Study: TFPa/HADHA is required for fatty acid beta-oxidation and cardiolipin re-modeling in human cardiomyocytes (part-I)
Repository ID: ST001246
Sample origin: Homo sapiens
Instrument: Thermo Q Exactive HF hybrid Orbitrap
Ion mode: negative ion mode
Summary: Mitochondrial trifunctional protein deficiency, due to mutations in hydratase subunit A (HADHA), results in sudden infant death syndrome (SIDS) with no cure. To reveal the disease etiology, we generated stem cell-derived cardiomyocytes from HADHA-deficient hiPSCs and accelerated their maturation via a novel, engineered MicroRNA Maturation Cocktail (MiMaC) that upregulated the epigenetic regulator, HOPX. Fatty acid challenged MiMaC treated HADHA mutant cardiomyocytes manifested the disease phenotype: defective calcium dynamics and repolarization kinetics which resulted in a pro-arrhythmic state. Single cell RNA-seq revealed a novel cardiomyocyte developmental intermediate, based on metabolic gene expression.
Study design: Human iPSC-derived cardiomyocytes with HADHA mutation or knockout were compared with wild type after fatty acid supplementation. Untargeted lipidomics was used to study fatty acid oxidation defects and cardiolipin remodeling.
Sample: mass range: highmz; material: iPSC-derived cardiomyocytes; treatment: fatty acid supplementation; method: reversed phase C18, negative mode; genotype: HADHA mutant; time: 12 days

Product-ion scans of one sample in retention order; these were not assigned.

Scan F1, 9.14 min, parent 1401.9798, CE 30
78.9578 52
82.9920 11
151.0422 11
152.9951 52
175.1168 12
253.2177 20
255.2325 100
281.2487 66
304.2247 13
304.2577 46
333.0037 11
391.2298 15
445.7786 13
455.6512 12
711.9168 13
731.1592 14
1182.6982 14

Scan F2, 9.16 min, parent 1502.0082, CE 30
73.2358 7
75.7429 8
78.9576 31
94.3792 7
97.0318 7
106.3466 9
152.9949 36
203.9490 9
279.2332 81
281.2495 100
297.8130 10
304.2416 46
307.0119 8
307.2657 33
309.2844 13
349.4926 8
415.2298 11
713.2502 11
940.2910 10
1260.5985 9
1502.0011 18

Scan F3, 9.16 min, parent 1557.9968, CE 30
70.7445 26
77.0654 23
87.8477 24
110.8217 25
113.9057 25
139.0312 26
163.8836 24
225.6629 27
281.2489 100
304.2649 50
711.3351 46

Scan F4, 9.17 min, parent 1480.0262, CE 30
78.9578 51
96.9686 2
152.9948 69
279.2329 97
281.2486 100
281.2846 3
304.2487 9
305.2530 2
307.2643 22
309.2820 16
415.2258 19
417.2407 13
433.2340 4
435.2542 3
697.4820 12
699.4989 7
712.4166 2
723.4957 7
725.5104 12
1480.0157 12

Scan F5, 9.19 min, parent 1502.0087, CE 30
70.7219 8
78.9577 13
80.9823 8
118.4354 8
147.3235 8
152.9949 36
187.4168 10
279.2339 69
281.2483 100
304.2197 14
304.2625 37
307.2646 18
417.5981 8
1017.5976 9
1501.9921 32

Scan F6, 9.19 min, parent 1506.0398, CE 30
78.9577 35
100.5939 9
136.5506 11
152.9954 51
159.0221 12
189.9218 11
200.7936 10
279.2325 100
281.2488 22
304.2578 36
307.2656 42
539.6047 11
723.5046 13
1449.2152 12

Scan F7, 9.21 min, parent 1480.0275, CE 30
78.9578 57
96.9685 4
152.9949 72
279.2331 81
281.2484 100
281.2795 3
292.0567 3
304.2515 13
305.2483 10
307.2652 24
309.2794 12
331.0170 3
415.2262 13
417.2421 9
433.2372 3
697.4830 6
699.4988 10
723.4958 3
725.5076 9
751.8952 3
1120.0133 3
1480.0142 12

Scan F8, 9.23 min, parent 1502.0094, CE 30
78.9578 16
92.2584 9
104.8088 12
110.7242 11
111.3227 10
138.4263 10
149.8260 10
152.9945 57
160.6353 10
168.6026 11
193.2544 10
214.0763 12
218.3099 11
279.2321 70
281.2490 100
304.2298 34
304.2704 20
307.2632 16
426.5070 10

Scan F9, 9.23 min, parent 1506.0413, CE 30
78.9579 46
99.5630 12
110.8048 10
113.0219 10
114.0274 9
125.7552 10
151.0181 10
152.9949 57
250.0267 10
279.2334 100
281.2512 16
304.2310 40
307.2653 15
343.9423 10
376.0709 11
379.9938 11
712.7662 11
725.5191 15
1442.0212 11
1482.9757 12

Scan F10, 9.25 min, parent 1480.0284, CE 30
78.9577 48
96.9684 4
152.9949 72
279.2328 68
281.2484 100
283.2613 4
304.2283 11
305.2487 15
307.2651 18
309.2824 13
340.7255 5
359.2918 4
371.8131 4
417.2376 7
697.4734 8
699.4899 8
704.0679 4
712.3997 5
723.5001 6
725.5139 8
754.2163 4
1034.6794 5

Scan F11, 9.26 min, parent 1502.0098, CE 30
78.3563 14
90.4327 16
93.5597 15
99.5159 15
148.2014 15
152.9949 19
279.2323 57
281.2487 100
304.2542 66
362.4267 16
788.2007 14
836.4619 19
1142.1129 16

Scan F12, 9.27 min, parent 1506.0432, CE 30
78.9577 28
114.9570 16
122.9895 17
136.4986 15
152.9941 70
160.5084 14
165.3239 15
224.0046 19
224.0272 16
279.1537 16
279.2327 91
281.2491 29
304.2488 100
307.2633 22
589.1357 20
645.3943 19
712.6879 19
893.8403 19
989.9383 18

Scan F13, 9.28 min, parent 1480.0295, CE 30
78.9578 45
136.8517 8
148.8556 10
152.9947 57
279.2339 58
281.2484 100
304.2214 15
304.2578 29
305.2495 12
307.2641 13
408.1866 10
650.4029 9
711.3221 13
1006.6419 10

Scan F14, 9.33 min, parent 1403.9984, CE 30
78.9579 35
101.1282 6
152.9946 67
156.0803 5
255.2332 100
281.2485 44
304.2374 24
352.7003 5
391.2246 11
409.2389 6
673.4816 28
734.6728 6
1403.9854 8

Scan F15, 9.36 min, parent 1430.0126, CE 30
78.9577 38
152.9949 47
220.1188 5
255.2338 55
281.2487 100
304.2325 22
417.2401 9
1430.0049 8

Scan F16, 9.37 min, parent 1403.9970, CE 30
78.9578 29
96.9685 2
152.9950 46
255.2330 100
281.2484 48
304.2387 8
391.2250 22
409.2360 9
417.2404 2
673.4814 28
1404.0007 16

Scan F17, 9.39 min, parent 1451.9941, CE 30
152.9950 44
189.1317 14
255.2329 49
281.2490 100
304.2639 39
352.0412 14
672.6606 12
712.4915 14
738.2348 13

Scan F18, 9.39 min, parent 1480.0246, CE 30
71.0052 19
73.0944 19
132.8574 22
152.9951 29
281.2484 100
304.2536 88
641.4394 22
711.3560 34
883.6791 25
1442.0773 21

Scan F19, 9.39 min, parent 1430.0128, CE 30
78.9578 35
96.9679 3
152.9949 48
218.8892 2
255.2330 57
281.2216 2
281.2486 100
304.2538 10
307.2636 4
391.2254 11
409.2398 3
417.2437 11
561.7297 3
673.4813 15
699.4990 15
876.4478 2
1177.0348 3
1430.0085 17

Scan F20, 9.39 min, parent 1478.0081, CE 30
133.0508 12
152.9950 19
281.2483 100
304.2399 50
358.0374 13
389.2635 14
711.3495 18
1184.3229 12
1478.0024 14

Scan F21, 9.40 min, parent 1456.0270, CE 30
78.9579 25
152.9946 32
281.2483 100
304.2252 4
304.2653 4
417.2419 16
435.2519 7
699.4968 17
711.3721 3
946.1293 2
1113.2086 2
1456.0143 11

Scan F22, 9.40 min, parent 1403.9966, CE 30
78.9576 30
96.9686 3
152.9947 45
255.2330 100
255.2642 2
281.2484 52
304.2487 10
391.2264 12
409.2371 3
417.2413 3
673.4821 28
711.9147 3
1299.6527 2
1299.9956 2
1403.9799 12

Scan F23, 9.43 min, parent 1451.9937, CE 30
78.9577 9
152.9941 18
255.2331 56
281.2487 100
304.2515 42
1013.0406 10
1451.9830 16

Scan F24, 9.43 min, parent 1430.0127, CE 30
78.9577 42
80.0908 3
96.9685 3
132.9930 3
152.9948 52
169.1570 3
255.2329 64
278.8453 3
281.2480 100
283.2659 3
304.2353 15
304.2727 5
391.2269 6
417.2410 11
435.2527 3
673.4794 6
699.4941 12
712.5790 4
1430.0184 21

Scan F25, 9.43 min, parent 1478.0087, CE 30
78.9579 8
97.0010 5
129.9812 5
148.9929 5
152.9947 21
281.2487 100
304.2352 23
417.2422 8
554.4127 5
711.3903 7
857.4656 7
908.0328 5
1478.0002 23

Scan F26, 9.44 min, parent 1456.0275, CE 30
78.9578 26
96.9686 2
152.9950 34
255.2321 6
279.2328 6
281.2486 100
283.2656 3
304.2449 7
417.2415 15
435.2544 5
699.4964 16
712.0081 2
1456.0128 7

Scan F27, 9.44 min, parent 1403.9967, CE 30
78.9578 37
113.0315 4
128.9153 4
152.9948 57
255.2334 100
276.2324 4
281.2485 44
304.2243 10
304.2664 15
358.1727 5
391.2254 16
409.2332 5
673.4808 18
711.3436 6
1150.2042 4
1403.9910 6

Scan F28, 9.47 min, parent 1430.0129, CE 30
78.9577 38
96.9681 5
126.1122 4
152.9948 66
153.0391 4
255.2332 72
281.2489 100
283.2633 18
304.2545 19
307.2675 5
391.2242 18
417.2390 6
673.4846 10
699.4938 5
701.5103 5
1430.0022 17

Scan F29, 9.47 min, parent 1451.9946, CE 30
78.9577 25
88.0343 16
152.9947 32
255.2330 43
281.2490 100
304.2411 97
711.3673 22

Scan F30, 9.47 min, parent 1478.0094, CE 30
152.9947 11
281.2482 100
304.2534 31
712.6050 9
857.4636 6
1144.2762 6
1299.6892 5
1477.9912 7

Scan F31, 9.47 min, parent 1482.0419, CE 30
74.0096 6
78.9576 36
147.8496 6
152.9954 42
178.0247 7
279.2332 24
281.2483 100
304.2492 32
307.2657 9
309.2799 12
417.2388 9
593.7928 6
711.3752 11
876.0370 7
1482.0198 10

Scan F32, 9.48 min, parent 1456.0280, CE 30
78.9578 26
152.9948 34
255.2314 5
279.2329 7
281.2486 100
281.2840 2
283.2648 7
304.2309 6
417.2418 15
435.2501 3
699.4971 16

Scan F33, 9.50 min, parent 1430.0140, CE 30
78.9577 27
94.9783 14
152.9949 69
170.9000 13
255.2325 94
281.2482 100
283.2643 27
304.2303 49
337.2652 14
699.4896 22
712.1801 16
847.3783 14
1430.0027 19

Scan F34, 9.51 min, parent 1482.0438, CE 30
70.9996 7
78.9578 33
79.0348 7
152.9948 48
279.2342 28
281.2486 100
301.0984 8
304.2428 40
307.2650 17
309.2820 8
398.9753 6
645.3475 7
712.5610 16
1075.3121 11

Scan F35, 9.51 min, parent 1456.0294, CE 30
78.9577 63
146.0317 18
152.9947 67
281.2491 100
282.2512 23
304.2573 61
366.9311 17
712.4046 31
1423.0364 18

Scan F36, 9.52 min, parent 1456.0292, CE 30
78.9576 31
152.9951 43
255.2340 7
279.2338 11
281.2484 100
283.2653 28
304.2482 24
417.2382 7
435.2518 5
577.1835 4
699.4971 22
701.5151 5
711.3953 7
1456.0238 7

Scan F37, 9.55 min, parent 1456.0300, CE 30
78.9578 55
152.9948 73
279.2317 30
281.2486 100
283.2649 76
304.2404 66
699.4919 18
1349.8953 17
1386.4226 17

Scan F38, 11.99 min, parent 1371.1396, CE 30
155.1982 14
270.9528 15
304.2346 59
341.6920 12
495.3174 14
530.0934 15
1239.0311 100

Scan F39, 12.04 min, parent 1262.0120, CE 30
97.0608 6
184.7835 5
203.0330 6
218.0578 33
233.0816 100
248.1053 60
304.2242 11
304.2635 20
411.2027 6
494.0536 6
711.9188 8
893.6625 26
1262.0023 52

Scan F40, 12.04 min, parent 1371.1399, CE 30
238.7348 16
304.2495 81
508.0189 18
1239.0394 100
1364.6177 17

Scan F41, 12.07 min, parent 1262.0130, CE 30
129.9221 18
218.0589 26
233.0800 32
248.1053 30
260.2729 22
304.2439 100
391.3602 22
711.3914 31
1262.0103 32

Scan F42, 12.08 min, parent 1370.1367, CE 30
95.0844 12
131.0885 16
304.2425 66
519.2974 10
634.7509 11
711.9671 15
983.7488 40
1238.0339 100

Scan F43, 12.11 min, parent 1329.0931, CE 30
85.9563 13
297.8926 13
304.2503 71
337.3252 16
886.0363 16
1239.0710 100

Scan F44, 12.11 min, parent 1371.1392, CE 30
131.0880 15
273.7501 13
304.2545 53
515.6896 12
530.2562 10
711.8875 11
984.7323 12
1239.0344 100

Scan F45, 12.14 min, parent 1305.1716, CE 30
78.0202 26
130.8990 20
290.9808 22
304.2437 100
711.5373 32
910.8824 25
923.6600 23
982.5506 25
1124.8108 26

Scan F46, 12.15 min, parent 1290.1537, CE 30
100.0900 25
154.1199 27
190.1147 28
304.2629 100
751.6016 31
871.8101 33

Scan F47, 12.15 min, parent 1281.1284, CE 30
304.2400 100
365.8975 20
696.5118 22
711.3968 29
766.4698 21
1038.4354 20

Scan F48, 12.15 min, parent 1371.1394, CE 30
131.0885 11
304.2370 45
711.7250 18
866.2126 9
984.7308 14
1239.0454 100

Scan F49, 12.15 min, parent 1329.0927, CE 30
255.9942 15
304.2624 56
684.1799 13
711.4733 23
1239.0410 100

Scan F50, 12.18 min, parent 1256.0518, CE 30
215.9302 7
304.2347 35
304.2732 11
752.2626 7
983.7364 33
1238.0419 100

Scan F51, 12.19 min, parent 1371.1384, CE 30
131.0898 20
304.2433 61
534.5557 11
984.7406 20
1239.0327 100

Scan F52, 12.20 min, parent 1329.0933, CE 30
74.9168 16
76.9630 17
94.9996 16
269.9939 20
304.2397 89
304.2741 18
354.2976 19
1239.0387 100
1313.7323 20

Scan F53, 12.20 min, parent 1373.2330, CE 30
304.2220 63
304.2593 100
541.1672 36
616.9825 36
711.9217 44
1241.0350 54

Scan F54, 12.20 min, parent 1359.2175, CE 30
214.7890 35
304.2293 96
304.2706 100
590.4247 46
711.4301 48
1129.1987 40
1216.1912 40

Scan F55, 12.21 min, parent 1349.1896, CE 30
211.1052 40
236.7964 33
304.2303 100
388.9779 33
538.9459 33
552.2611 35
669.8444 33
711.5152 40

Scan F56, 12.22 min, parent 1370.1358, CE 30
98.9667 8
131.0890 13
135.9878 7
187.1000 6
304.2572 30
711.9384 8
715.5389 7
737.8262 9
984.7364 31
1239.0442 100

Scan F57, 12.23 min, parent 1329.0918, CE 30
304.2365 65
425.5180 16
569.0545 19
711.6585 32
790.3351 16
969.1732 18
984.7408 16
1023.5094 16
1239.0325 100

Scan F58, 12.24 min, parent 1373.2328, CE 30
86.9437 17
89.9780 16
304.2407 100
444.1594 18
711.9228 24
715.1814 21
1241.0426 69

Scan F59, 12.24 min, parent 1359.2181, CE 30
102.0247 20
109.9730 23
113.9619 24
171.2173 21
304.2517 100
595.6155 24
597.2586 22
643.5877 23
1139.8707 24

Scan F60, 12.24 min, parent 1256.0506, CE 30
101.9441 12
117.8513 14
120.0831 12
175.0134 15
224.1355 13
304.2314 25
384.6867 13
503.3242 14
711.4108 18
912.6679 13
983.7345 23
1238.0328 100
